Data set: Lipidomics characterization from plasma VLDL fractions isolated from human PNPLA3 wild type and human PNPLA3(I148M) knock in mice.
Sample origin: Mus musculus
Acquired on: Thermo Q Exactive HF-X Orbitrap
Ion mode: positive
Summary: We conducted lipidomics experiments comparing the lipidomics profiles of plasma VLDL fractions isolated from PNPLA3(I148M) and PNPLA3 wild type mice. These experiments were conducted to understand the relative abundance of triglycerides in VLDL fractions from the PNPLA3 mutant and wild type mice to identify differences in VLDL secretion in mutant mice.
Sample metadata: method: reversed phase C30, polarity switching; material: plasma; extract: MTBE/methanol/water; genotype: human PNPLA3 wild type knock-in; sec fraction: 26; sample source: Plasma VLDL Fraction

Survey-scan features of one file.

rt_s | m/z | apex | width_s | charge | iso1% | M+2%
1300 | 997.813 | 5.1e5 | 3 | - | - | -
1300 | 224.884 | 4.2e5 | 12 | - | - | -
1300 | 319.284 | 4.2e5 | 12 | - | - | -
1300 | 267.218 | 4.1e5 | 71 | - | - | -
1300 | 223.192 | 3.4e5 | 382 | - | - | -
1300 | 214.217 | 3.3e5 | 40 | - | - | -
1300 | 1079.948 | 2.4e5 | 8 | - | - | -
1300 | 542.426 | 2.4e5 | 37 | - | - | -
1300 | 452.358 | 2.1e5 | 25 | - | - | -
1300 | 730.658 | 2.1e5 | 9 | - | - | -
1300 | 217.120 | 2.0e5 | 5 | - | - | -
1300 | 212.159 | 1.8e5 | 19 | - | - | -
1300 | 311.145 | 1.7e5 | 8 | - | - | -
1300 | 999.870 | 9.1e5 | 6 | 1 | 54 | -
1300 | 277.141 | 3.4e5 | 44 | - | - | -
1300 | 212.698 | 3.0e5 | 4 | - | - | -
1300 | 266.197 | 2.5e5 | 17 | - | - | -
1300 | 261.196 | 2.2e5 | 22 | - | - | -
1300 | 365.192 | 2.2e5 | 21 | - | - | -
1300 | 212.176 | 2.1e5 | 36 | - | - | -
1300 | 323.145 | 2.0e5 | 16 | - | - | -
1301 | 933.786 | 4.6e5 | 9 | - | - | -
1301 | 212.692 | 3.9e5 | 5 | - | - | -
1301 | 307.249 | 2.9e5 | 38 | - | - | -
1301 | 212.943 | 2.6e5 | 4 | - | - | -
1301 | 658.511 | 2.5e5 | 37 | - | - | -
1301 | 241.096 | 2.4e5 | 40 | - | - | -
1301 | 227.070 | 2.3e5 | 8 | - | - | -
1301 | 225.207 | 2.3e5 | 23 | - | - | -
1302 | 521.505 | 3.9e5 | 31 | - | - | -
1302 | 381.352 | 3.6e5 | 8 | - | - | -
1302 | 224.879 | 3.3e5 | 11 | - | - | -
1302 | 266.148 | 2.5e5 | 29 | - | - | -
1302 | 255.145 | 2.4e5 | 23 | - | - | -
1302 | 210.099 | 2.2e5 | 25 | - | - | -
1302 | 371.102 | 2.1e5 | 7 | - | - | -
1302 | 251.125 | 1.6e5 | 5 | - | - | -
1303 | 287.273 | 5.3e5 | 6 | - | - | -
1303 | 247.242 | 4.6e5 | 6 | - | - | -
1303 | 689.692 | 3.3e5 | 6 | - | - | -
